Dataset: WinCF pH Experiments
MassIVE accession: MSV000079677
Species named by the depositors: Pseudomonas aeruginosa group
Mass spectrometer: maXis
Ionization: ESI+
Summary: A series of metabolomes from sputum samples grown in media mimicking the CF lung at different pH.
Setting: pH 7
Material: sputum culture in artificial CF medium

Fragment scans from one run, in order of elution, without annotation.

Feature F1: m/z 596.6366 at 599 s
264.2694/999; 492.5479/509; 265.2716/300; 252.2737/268; 493.5474/182; 282.3127/179; 494.5557/166; 282.2794/137; 596.6337/124; 495.5674/115; 158.1575/108; 184.0735/108; 283.3175/105; 292.3058/104; 110.9704/102; 594.5979/102; 513.4774/98; 551.2775/98; 258.2887/96; 318.2154/95; 296.3345/93; 314.6582/93

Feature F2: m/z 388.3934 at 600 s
388.3969/999; 111.9987/110; 255.0623/105; 188.0835/98; 151.1473/97; 375.3609/92; 386.3403/88; 171.1945/85; 342.2173/84; 96.0882/81; 165.1653/78; 313.3439/78; 267.1222/75; 275.2630/74; 96.0414/73; 160.1157/73; 317.1237/71; 149.0229/70; 147.1154/68; 376.1769/68; 203.1802/67; 190.1035/64

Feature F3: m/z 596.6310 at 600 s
264.2698/999; 282.2767/417; 265.2700/341; 492.5502/219; 252.2689/165; 282.3116/147; 254.2822/140; 292.3025/137; 493.3190/132; 268.2951/122; 493.5555/115; 284.2854/113; 510.5765/109; 283.2852/107; 135.0833/103; 211.2114/102; 328.3361/100; 147.1202/99; 313.2805/94; 465.5105/94; 165.1320/92; 554.4222/92

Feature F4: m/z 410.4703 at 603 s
410.4716/999; 121.1021/226; 252.1403/215; 408.2587/202; 351.2614/190; 143.1237/177; 170.0623/148; 213.1195/146; 137.1355/140; 165.0885/140; 206.2203/137; 283.3251/135; 295.1893/135; 136.1179/131; 135.1147/128; 371.2895/128; 352.3532/126; 171.0358/124; 205.2053/122; 408.4323/122; 125.0759/120; 249.1225/120

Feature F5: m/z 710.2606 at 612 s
667.2418/999; 669.2435/467; 184.0676/363; 668.2411/307; 286.3083/306; 708.6350/262; 685.2473/250; 185.0819/228; 670.2331/186; 221.1588/141; 708.2416/126; 672.2396/124; 120.9684/121; 333.0596/121; 337.3723/114; 186.0737/112; 708.4031/111; 316.2278/104; 620.6637/104; 131.0930/102; 164.0067/102; 571.4783/101

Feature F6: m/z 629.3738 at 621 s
629.3748/999; 317.2065/306; 313.2781/185; 586.4402/148; 170.0338/141; 627.5593/130; 154.0051/123; 373.2328/123; 255.1193/121; 268.3124/118; 274.1822/116; 161.1334/113; 375.2876/111; 151.1154/109; 211.1304/107; 283.3117/107; 193.1936/106; 483.2471/104; 249.2198/102; 522.5991/100; 627.6575/97; 138.0986/95

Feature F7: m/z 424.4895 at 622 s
424.4886/999; 191.1851/120; 267.2884/105; 422.0500/105; 113.1335/102; 209.1484/100; 200.1995/92; 409.1760/92; 252.2641/85; 270.3159/83; 367.2072/83; 132.0992/82; 113.0574/80; 242.2809/80; 135.1228/79; 170.1561/79; 359.2592/79; 380.3848/79; 282.3195/77; 422.2052/76; 124.0911/74; 249.0352/74

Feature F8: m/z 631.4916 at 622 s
631.4935/999; 375.2529/225; 628.5547/211; 277.2359/196; 530.3801/194; 629.4799/189; 586.4373/168; 149.0969/151; 337.2885/151; 381.2614/151; 177.1046/142; 254.2919/142; 286.3114/142; 311.9280/142; 319.2197/142; 342.2988/142; 387.1956/142; 402.2215/142; 163.1104/140; 137.0614/137; 284.3103/137; 354.3653/137

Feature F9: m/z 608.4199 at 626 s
608.4174/999; 606.6920/502; 282.3146/420; 606.4852/183; 283.3110/178; 284.2895/170; 464.5060/158; 494.5435/156; 604.9520/152; 606.5620/147; 573.5190/137; 498.2834/128; 268.3060/126; 184.2075/125; 255.2932/125; 309.1801/119; 339.1929/119; 136.0827/117; 334.1887/115; 271.2665/112; 297.1707/112; 308.3331/112

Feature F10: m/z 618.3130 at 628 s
521.2233/999; 333.0669/526; 523.2238/390; 522.2260/389; 315.0573/169; 524.2258/103; 264.2666/92; 334.0703/84; 335.0685/82; 124.0874/81; 122.1025/78; 317.0568/74; 616.5878/72; 578.2903/66; 282.3139/52; 614.6959/52; 262.2575/49; 371.7408/49; 616.5492/48; 144.0761/47; 284.2922/47; 123.1175/47

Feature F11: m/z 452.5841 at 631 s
226.2840/999; 258.3110/763; 291.2708/418; 259.3232/406; 411.4972/400; 450.9511/394; 127.1299/388; 125.0762/375; 212.2691/375; 282.3512/375; 125.1496/369; 179.1994/351; 367.3279/351; 198.2523/345; 202.2458/345; 226.1412/345; 445.2705/345; 230.2854/333; 412.4818/321; 176.7939/309; 128.1653/303; 255.3180/303

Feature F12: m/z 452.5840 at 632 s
268.3349/999; 254.3179/911; 230.2705/896; 111.1140/881; 255.3225/881; 292.2115/881; 350.2900/881; 187.0596/838; 410.4843/823; 109.0908/779; 205.2208/779; 209.1350/779; 152.1752/764; 163.1742/764; 450.4410/764; 427.3294/750; 111.1329/735; 167.1160/735; 258.3221/735; 293.2557/735; 395.2010/735; 191.2068/705

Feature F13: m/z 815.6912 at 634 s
184.0727/999; 634.6122/176; 616.5986/169; 185.0780/163; 264.2692/124; 538.5857/84; 189.0112/80; 635.5901/79; 252.2696/78; 528.2650/76; 604.5950/74; 351.2518/73; 96.9219/71; 247.2403/68; 263.1956/68; 475.3916/68; 673.5864/67; 186.0822/66; 103.9386/65; 444.3508/65; 225.1918/64; 481.4176/64

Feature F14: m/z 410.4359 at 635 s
410.4340/999; 214.2134/140; 156.1431/138; 123.1163/136; 158.1519/134; 186.1968/123; 368.4087/119; 123.0810/118; 273.2581/116; 99.0489/114; 130.0507/114; 325.2765/114; 220.0670/112; 149.0286/110; 137.1472/108; 151.1461/108; 256.2985/108; 106.0610/105; 285.2086/105; 191.1765/99; 267.2942/97; 173.1323/94

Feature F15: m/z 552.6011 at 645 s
550.6238/999; 254.2814/872; 282.3107/651; 552.6020/255; 226.2520/243; 268.2946/223; 464.5531/190; 251.1630/179; 270.2797/174; 296.3283/174; 264.2631/169; 298.3411/165; 532.5374/162; 520.5847/153; 464.5177/150; 533.5420/150; 269.2902/142; 284.2911/142; 212.2442/139; 482.5286/132; 465.5180/130; 550.5504/128

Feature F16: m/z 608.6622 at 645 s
355.0650/999; 282.3123/775; 606.6852/547; 285.0075/402; 299.0596/372; 239.0924/341; 356.0659/323; 167.0533/293; 149.0441/275; 221.0798/248; 283.3156/236; 418.9901/168; 538.5856/150; 264.2610/148; 281.0379/148; 606.5760/140; 518.4052/138; 98.1004/130; 319.7482/130; 355.0093/123; 300.0579/121; 287.0123/111

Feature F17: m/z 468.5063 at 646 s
468.5061/999; 466.5319/383; 254.2794/293; 244.2629/197; 240.2635/184; 451.5198/149; 227.2522/139; 290.1917/129; 113.1340/125; 141.1220/125; 223.2070/121; 229.2281/121; 205.2041/119; 408.4588/119; 450.4982/119; 215.2489/117; 184.1329/115; 226.2504/115; 310.3423/115; 121.1050/113; 241.2657/111; 465.5244/111

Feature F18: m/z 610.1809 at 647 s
355.0670/999; 282.3145/604; 239.0929/468; 299.0587/352; 356.0695/304; 221.0829/234; 357.0676/232; 283.3165/173; 149.0448/164; 285.0075/144; 520.5739/144; 417.0327/128; 281.0526/119; 373.0795/110; 240.0926/106; 401.9804/106; 359.0200/100; 521.5933/94; 167.0539/92; 358.0625/92; 418.9907/92; 344.9691/85

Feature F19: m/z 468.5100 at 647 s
468.5102/999; 466.5331/639; 240.2643/294; 254.2775/225; 451.5049/201; 425.4492/195; 228.2297/186; 465.5215/168; 111.1159/164; 144.1420/159; 450.5038/157; 184.0715/148; 321.2793/148; 124.1008/146; 240.2959/146; 244.2574/146; 165.0896/144; 195.1196/137; 347.2925/137; 347.2222/135; 254.3144/133; 447.4365/133

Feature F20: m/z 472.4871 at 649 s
472.4818/999; 424.4577/261; 470.5283/191; 179.1246/172; 209.1927/161; 167.1088/152; 398.2416/130; 426.4603/130; 401.7002/128; 286.3047/124; 113.0945/119; 340.3423/119; 328.2476/115; 332.3406/113; 205.1245/111; 274.2563/109; 362.3524/109; 218.1121/106; 258.2707/106; 313.1660/106; 157.1181/104; 109.1034/102

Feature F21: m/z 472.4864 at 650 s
472.4867/999; 470.3755/166; 424.4471/158; 384.0943/109; 470.4339/102; 298.2957/101; 190.0672/98; 248.1565/96; 330.3299/96; 452.3892/96; 123.1162/93; 172.1681/91; 310.3521/91; 338.0919/91; 359.0691/90; 166.9732/88; 310.3102/88; 461.3753/88; 108.0909/86; 419.2024/86; 135.0852/85; 456.5038/83

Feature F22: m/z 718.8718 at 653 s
718.8737/999; 575.5490/770; 577.5588/541; 578.5567/290; 184.0888/273; 124.0960/243; 270.3362/219; 716.8580/196; 439.5382/182; 121.1333/168; 182.1049/163; 110.1115/152; 480.7662/149; 520.5758/145; 575.4136/145; 579.5839/142; 239.2536/140; 702.3669/140; 561.5694/135; 716.6432/135; 125.1012/133; 254.3014/133

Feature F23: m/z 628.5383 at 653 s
560.5448/999; 561.5496/340; 626.7275/133; 124.0938/130; 313.3009/118; 123.1302/111; 557.8447/110; 111.1254/103; 296.3480/99; 287.2081/96; 160.1053/93; 559.4798/93; 177.0253/90; 308.3177/89; 513.7233/89; 559.3810/89; 269.2849/86; 184.0792/85; 139.1086/83; 442.4307/82; 177.1258/80; 341.3285/80

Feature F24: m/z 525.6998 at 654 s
523.6861/999; 522.6830/698; 525.7020/564; 284.3553/108; 506.6839/70; 266.3313/68; 507.6655/67; 523.8350/62; 265.2983/61; 265.3327/61; 435.1056/59; 109.1248/58; 523.6240/55; 264.3279/54; 100.1130/53; 520.4053/53; 508.6808/52; 159.8679/50; 176.1089/49; 353.2462/49; 463.3327/49; 521.6850/49

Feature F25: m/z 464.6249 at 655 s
152.1144/999; 191.1266/787; 425.0347/774; 97.1281/762; 447.5156/737; 462.4877/724; 225.2731/712; 424.4317/712; 109.1268/699; 281.2185/674; 124.1125/624; 138.1371/624; 407.4324/612; 133.1340/599; 210.2695/599; 377.9543/599; 403.4135/575; 335.3716/562; 459.6855/562; 114.1211/549; 139.1811/549; 303.2987/549

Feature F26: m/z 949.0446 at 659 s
663.6578/999; 664.6602/681; 607.5780/311; 290.2462/259; 665.6650/172; 289.2133/141; 286.2581/118; 287.2530/110; 172.9863/95; 551.5053/95; 289.1567/89; 608.5831/89; 287.1184/82; 520.6721/79; 495.4150/77; 663.5566/76; 663.7943/76; 177.0470/72; 879.9858/72; 284.9994/71; 284.2622/70; 285.3056/67

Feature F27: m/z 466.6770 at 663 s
466.6768/999; 464.6538/180; 173.0882/61; 289.2378/44; 383.4372/40; 101.0918/37; 272.8156/37; 250.2886/37; 220.2461/33; 283.1069/31; 380.2516/31; 226.2493/29; 464.2888/25; 372.0926/23; 390.4136/21

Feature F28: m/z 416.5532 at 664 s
246.2199/999; 109.1374/902; 376.4083/902; 141.1740/874; 121.1296/833; 98.1237/805; 132.1415/805; 246.2792/805; 260.8368/805; 118.1189/708; 155.1200/708; 369.3485/694; 373.3827/680; 204.1587/666; 139.1286/652; 314.3038/652; 372.2388/624; 372.3539/624; 109.1125/611; 249.2960/611; 371.3528/583; 412.1810/583

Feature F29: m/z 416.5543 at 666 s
371.3577/999; 361.4228/456; 323.1984/450; 106.1082/406; 205.2262/400; 345.3054/387; 243.1980/375; 174.1553/368; 191.0680/356; 193.1678/337; 118.1259/331; 192.1743/325; 373.3881/319; 369.3767/300; 373.4178/300; 178.9577/287; 285.8916/287; 414.3813/287; 397.3759/275; 269.2169/256; 153.1437/250; 151.1916/244

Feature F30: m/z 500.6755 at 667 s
500.6743/999; 498.6691/116; 462.1096/113; 121.1332/110; 104.0967/92; 219.1955/92; 319.2330/88; 413.5001/88; 211.2134/85; 299.3654/80; 132.1422/76; 133.1451/74; 491.8086/73; 406.3714/70; 124.1228/68; 331.2725/68; 237.1810/67; 497.6944/65; 109.1338/61; 375.4621/59; 473.9544/59; 222.1813/56

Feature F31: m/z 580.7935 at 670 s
492.6830/999; 578.8150/474; 578.7280/378; 578.6357/361; 578.9395/361; 495.7010/306; 563.7527/306; 510.6972/298; 562.7693/285; 404.4636/281; 461.5461/281; 494.6843/277; 536.7740/269; 294.3135/260; 578.6971/260; 493.5646/256; 279.3320/248; 154.1374/235; 479.5324/235; 226.1029/231; 66.0206/227; 215.1455/227

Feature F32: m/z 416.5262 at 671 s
350.1095/999; 261.2835/913; 131.1186/842; 354.0749/842; 245.2234/828; 180.1609/785; 135.0401/771; 245.1237/756; 376.4202/714; 137.1692/685; 242.1696/685; 158.1335/671; 189.1725/642; 237.2143/614; 375.3873/614; 370.4043/585; 331.2760/571; 173.1957/557; 123.1575/542; 161.1703/471; 132.1312/457; 405.7278/442

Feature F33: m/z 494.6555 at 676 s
494.6541/999; 242.2961/71; 269.8684/61; 271.3286/48; 411.1588/47; 492.3546/45; 111.1352/44; 236.2180/43; 285.3517/42; 163.1730/42; 184.2041/42; 478.6578/42; 492.7341/42; 256.3116/40; 199.0365/39; 228.2658/38; 241.1504/38; 214.2570/37; 243.2976/37; 293.2604/37; 338.0124/36; 394.2805/35

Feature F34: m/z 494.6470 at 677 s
478.5789/999; 242.2853/502; 111.1329/434; 173.1789/422; 479.5829/410; 135.1400/403; 488.4266/403; 491.5535/403; 478.6654/385; 343.8600/366; 361.2528/354; 224.2751/348; 298.3590/348; 267.2632/341; 367.9792/341; 233.1526/335; 351.3765/335; 432.8951/329; 228.2657/323; 270.3242/323; 416.2856/323; 256.3091/316

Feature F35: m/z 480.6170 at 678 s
256.2992/999; 294.3593/410; 162.1244/397; 254.3181/397; 238.2843/388; 123.1339/366; 477.4343/290; 288.2049/285; 283.0846/272; 471.4286/272; 385.9837/268; 257.3005/259; 239.2827/254; 268.3313/254; 424.5144/245; 464.4194/245; 243.2970/241; 284.3397/241; 463.7513/241; 438.4213/236; 388.1425/232; 447.3152/232

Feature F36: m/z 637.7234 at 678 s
264.3065/999; 265.3091/339; 252.3023/128; 250.2866/118; 283.3247/104; 282.3214/86; 278.3289/76; 263.2947/73; 619.7352/68; 253.3069/63; 282.3536/62; 309.3266/56; 354.4222/56; 295.1545/49; 634.6754/49; 135.1326/47; 251.2933/47; 538.6780/45; 254.3191/45; 229.2276/44; 243.0831/44; 382.4288/43

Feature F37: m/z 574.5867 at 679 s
574.5900/999; 572.6047/165; 571.5990/159; 97.0885/107; 516.6139/104; 168.1444/95; 287.3424/95; 306.9788/93; 285.1764/92; 294.9811/91; 189.1849/88; 199.1618/85; 491.4559/85; 134.1012/82; 139.1290/82; 325.3321/82; 248.2362/80; 216.9497/79; 310.2859/79; 555.1688/79; 539.6071/77; 553.5353/77

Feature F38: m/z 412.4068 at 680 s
412.4103/999; 410.3842/145; 315.2076/141; 123.1402/130; 159.1867/123; 256.2918/121; 123.0961/119; 158.1726/108; 242.2668/108; 366.1741/108; 160.1881/102; 267.1190/102; 230.2835/99; 306.2965/99; 138.1366/95; 289.2427/89; 318.2679/89; 147.0948/87; 239.0841/87; 408.4816/86; 132.1151/78; 146.1152/78

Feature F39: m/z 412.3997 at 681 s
412.3988/999; 158.1679/141; 410.4735/106; 102.1051/75; 308.3602/73; 270.3068/69; 146.1122/68; 160.1747/68; 326.8080/68; 330.1370/68; 251.1854/67; 166.1056/66; 332.3874/64; 214.2395/61; 327.2574/57; 356.2269/53; 387.2734/52; 97.1139/51; 179.1919/51; 404.7494/51; 378.3822/49; 395.1843/46

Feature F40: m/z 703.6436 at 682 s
184.0917/999; 700.7942/115; 184.1836/90; 535.4068/90; 701.7944/90; 355.1118/88; 283.2871/86; 454.5363/82; 292.2637/79; 535.3654/79; 163.1242/78; 125.0176/76; 185.0912/76; 246.2010/76; 703.6481/75; 151.0991/72; 532.5588/72; 205.0783/70; 701.6628/70; 166.1159/69; 175.1752/69; 452.1280/69

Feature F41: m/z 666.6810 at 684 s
264.2851/999; 282.2965/236; 265.2871/224; 252.2824/220; 511.5981/136; 510.5868/124; 283.2897/95; 384.4056/90; 189.1761/88; 631.6745/74; 664.6470/72; 630.6548/64; 254.3057/62; 145.1179/61; 134.1045/60; 212.1642/59; 452.5450/54; 177.1256/52; 278.3091/52; 629.6597/52; 648.6732/52; 121.0986/51

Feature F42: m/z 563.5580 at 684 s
282.3330/999; 563.5602/529; 124.0944/468; 254.2981/353; 510.5931/273; 520.6150/230; 561.6548/193; 296.3063/185; 296.3515/173; 284.3472/170; 542.5333/170; 339.3904/165; 510.5481/160; 240.2820/153; 548.6111/153; 270.3286/150; 98.0919/148; 198.2305/148; 258.2880/148; 97.1139/145; 142.8401/145; 340.3762/145

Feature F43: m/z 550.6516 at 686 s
264.2789/999; 282.3275/291; 282.2894/226; 550.6490/224; 254.2937/208; 265.2827/202; 252.2791/181; 270.3227/157; 283.2921/144; 278.2950/103; 464.5391/88; 250.2587/80; 270.2928/67; 534.6215/64; 121.1049/60; 492.5709/57; 520.5992/55; 255.2962/52; 283.3305/51; 532.5663/45; 264.3275/42; 306.3549/42

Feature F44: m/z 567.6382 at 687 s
282.3213/999; 254.2907/230; 510.5756/192; 567.6335/141; 268.3073/134; 478.5524/129; 565.6492/129; 521.5945/125; 511.5788/123; 520.5952/123; 283.3247/120; 264.2728/107; 493.5602/98; 522.6078/92; 129.1527/86; 149.0243/82; 396.4610/82; 123.1210/78; 279.1506/78; 492.5521/78; 564.5518/76; 242.2729/74

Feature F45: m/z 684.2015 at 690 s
429.0858/999; 359.0244/684; 360.0247/540; 356.0665/499; 355.0706/488; 619.5342/474; 221.0855/306; 239.0894/302; 615.5007/291; 225.0427/273; 299.0551/256; 430.0821/256; 431.0804/254; 167.0539/210; 285.0078/199; 264.2629/188; 281.0450/186; 400.9804/186; 227.0287/181; 226.0444/175; 342.0232/175; 361.0247/175

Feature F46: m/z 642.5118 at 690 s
642.5161/999; 265.2703/412; 264.2610/241; 574.5145/241; 135.9964/209; 640.5787/193; 640.6670/193; 124.0868/185; 341.3035/179; 283.2932/177; 360.2891/166; 165.0083/161; 576.5436/155; 191.0928/153; 253.2654/153; 330.2528/153; 312.2888/150; 522.6119/145; 130.0952/142; 252.2587/142; 255.2287/142; 132.1000/139

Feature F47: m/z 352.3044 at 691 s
352.3035/999; 196.0888/125; 284.2891/125; 270.1487/123; 287.1557/121; 184.0704/116; 265.1052/116; 136.0878/112; 203.1490/112; 230.1347/110; 289.1870/92; 125.0782/80; 226.0938/80; 271.1690/76; 308.1334/76; 309.1531/76; 133.0120/72; 293.1385/72; 294.1774/72; 349.1392/65; 134.0963/61; 175.1468/61

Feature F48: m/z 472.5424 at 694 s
472.5428/999; 341.3894/118; 369.0454/116; 358.3774/103; 254.3094/97; 310.3854/97; 315.2232/97; 470.4366/97; 133.0985/89; 185.0045/89; 166.1130/84; 304.3284/84; 469.3722/84; 121.1161/80; 352.3890/80; 389.3470/79; 226.2843/75; 345.3197/75; 470.2081/75; 355.2345/74; 228.2232/72; 295.2387/72

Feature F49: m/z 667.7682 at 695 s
264.3186/999; 252.3168/237; 265.3204/226; 282.3347/164; 618.7358/122; 385.4594/94; 309.3399/81; 366.4426/79; 253.3196/77; 631.7482/76; 630.7433/65; 300.3519/63; 190.1287/58; 266.3271/56; 278.3399/54; 630.8793/49; 619.7394/48; 632.7660/46; 253.2725/44; 165.8924/42; 606.6693/42; 109.1187/42

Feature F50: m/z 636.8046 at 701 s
339.3814/999; 337.3638/884; 634.7634/755; 510.6998/483; 149.1814/382; 618.7875/359; 239.2206/341; 125.1238/313; 219.9449/304; 238.7306/299; 466.6704/299; 496.5838/295; 211.2610/285; 264.0693/285; 139.1808/267; 356.4053/262; 410.2378/262; 465.4844/262; 133.1359/258; 601.7028/258; 48.0442/249; 120.9300/249

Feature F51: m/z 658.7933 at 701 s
658.8002/999; 125.1283/144; 221.1968/115; 589.6450/108; 655.8405/108; 166.1422/105; 219.2703/103; 464.1429/101; 655.8747/101; 205.1652/100; 422.4680/100; 361.3654/93; 263.2008/91; 439.5044/91; 121.1312/89; 255.3017/89; 283.3465/89; 343.3055/89; 655.7283/89; 247.2838/88; 521.7284/88; 301.9887/84

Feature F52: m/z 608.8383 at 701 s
520.7206/999; 608.8369/873; 521.7293/500; 606.7462/311; 522.7318/307; 313.3590/259; 113.8571/255; 606.8600/245; 483.6822/241; 337.3731/227; 149.0892/224; 493.6935/224; 606.8273/220; 521.7919/213; 151.1963/206; 306.3575/206; 285.1732/203; 524.7935/199; 118.1133/196; 212.9286/196; 281.7291/196; 478.6649/196

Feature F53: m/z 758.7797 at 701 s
184.1237/999; 466.6654/220; 688.8113/214; 758.7874/83; 687.4913/76; 756.0082/60; 153.0524/59; 185.1220/59; 642.6894/59; 124.1229/57; 166.1448/57; 145.8493/55; 538.7690/54; 186.1690/50; 522.8051/50; 755.6462/50; 467.6760/50; 756.9003/50; 146.1184/48; 279.1656/48; 233.1607/47; 480.6915/47

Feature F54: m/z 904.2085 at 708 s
452.6774/999; 602.6919/753; 601.6941/716; 603.7255/686; 466.6716/663; 241.1764/619; 900.0087/619; 223.1026/552; 225.2816/529; 837.9739/529; 453.6971/500; 603.7831/492; 239.7398/485; 125.1286/462; 429.4484/455; 454.6864/455; 631.6639/455; 536.7722/425; 604.7079/425; 901.0341/425; 247.1125/410; 364.3922/403

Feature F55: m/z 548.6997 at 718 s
508.6847/999; 546.7440/848; 545.7335/785; 506.7144/706; 534.7322/587; 173.0909/507; 235.2388/484; 546.7910/484; 528.6880/476; 122.1172/460; 183.0167/460; 515.6645/460; 261.1891/452; 280.3498/452; 189.0989/436; 547.0425/436; 181.1870/428; 286.0540/428; 327.9377/412; 353.2681/412; 509.6922/404; 254.3174/396

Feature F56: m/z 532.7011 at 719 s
532.7004/999; 530.6862/174; 151.0986/88; 111.1096/73; 495.5056/70; 406.9253/68; 151.1428/67; 316.1267/64; 225.1893/62; 486.5452/61; 123.1016/60; 125.0926/60; 166.1450/59; 486.5759/59; 121.0982/57; 135.0419/57; 336.3261/57; 447.8070/57; 131.1567/55; 104.0948/50; 221.1975/50; 273.1837/50

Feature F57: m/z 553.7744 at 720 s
553.7761/999; 534.7197/842; 550.7944/650; 464.6549/614; 508.7184/443; 521.7406/421; 536.6866/363; 96.1185/340; 482.6758/340; 510.7023/340; 508.6867/318; 416.9291/309; 483.7136/305; 518.7051/300; 551.7912/282; 123.1571/273; 124.1453/273; 466.6853/273; 493.6590/264; 535.6854/264; 479.6862/255; 534.5356/251

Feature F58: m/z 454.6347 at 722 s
186.2383/999; 408.6662/907; 119.0425/894; 172.1808/802; 264.3207/776; 235.8970/723; 451.6760/723; 102.1212/710; 190.8022/697; 251.0867/683; 189.0816/670; 427.4201/657; 135.0543/644; 452.5354/644; 223.9097/618; 452.0140/618; 452.4157/618; 174.1560/605

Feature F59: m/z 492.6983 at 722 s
492.6991/999; 269.2630/42; 336.3391/42; 490.6730/40; 252.3085/38; 319.7302/35; 429.4241/35; 216.9913/34; 247.2738/33; 460.4516/33; 124.1257/30; 190.2178/28; 125.1667/28; 489.8603/28; 489.4556/27; 97.0919/26; 431.4576/26; 451.5239/25; 192.1502/24; 315.2244/24; 155.0992/23; 155.9421/23

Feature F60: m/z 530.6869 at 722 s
530.6840/999; 528.7067/908; 109.1346/380; 309.0637/277; 225.2832/239; 489.4820/235; 357.3899/224; 91.0839/216; 513.9453/213; 125.1155/205; 493.7798/205; 510.6559/201; 287.3560/198; 387.4357/198; 133.0265/194; 216.1746/182; 305.2658/182; 173.1841/179; 134.9180/167; 247.2706/167; 321.2713/163; 151.1362/160

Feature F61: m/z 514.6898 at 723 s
514.6876/999; 511.7132/751; 500.4124/183; 245.1844/163; 469.5156/150; 124.1249/147; 512.7050/147; 512.8117/147; 125.1693/142; 161.1795/139; 466.6697/139; 201.2229/134; 513.1314/134; 422.2542/129; 229.1677/121; 493.7084/121; 508.3016/119; 359.3254/114; 510.7339/114; 512.7165/111; 387.3586/108; 179.1851/106

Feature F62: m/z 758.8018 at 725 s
184.1299/999; 185.1329/206; 466.6725/139; 522.7556/87; 493.7078/81; 758.7929/79; 473.0561/72; 355.1668/64; 688.8354/64; 185.1666/63; 480.6927/63; 249.2142/62; 166.1599/61; 208.1950/61; 113.0472/60; 166.1957/59; 527.6453/57; 87.9379/56; 339.3925/56; 444.5161/56; 544.7192/56; 190.1997/55

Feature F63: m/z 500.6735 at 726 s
500.6739/999; 124.1252/109; 159.0222/105; 455.3339/102; 109.1364/99; 162.1523/91; 172.2216/90; 459.4965/85; 97.1320/78; 454.4985/76; 227.0223/72; 233.1469/72; 457.5553/72; 457.3979/70; 277.0758/67; 364.3574/67; 161.1830/66; 363.2425/66; 187.2072/63; 364.1828/63; 345.8962/61; 389.3042/61
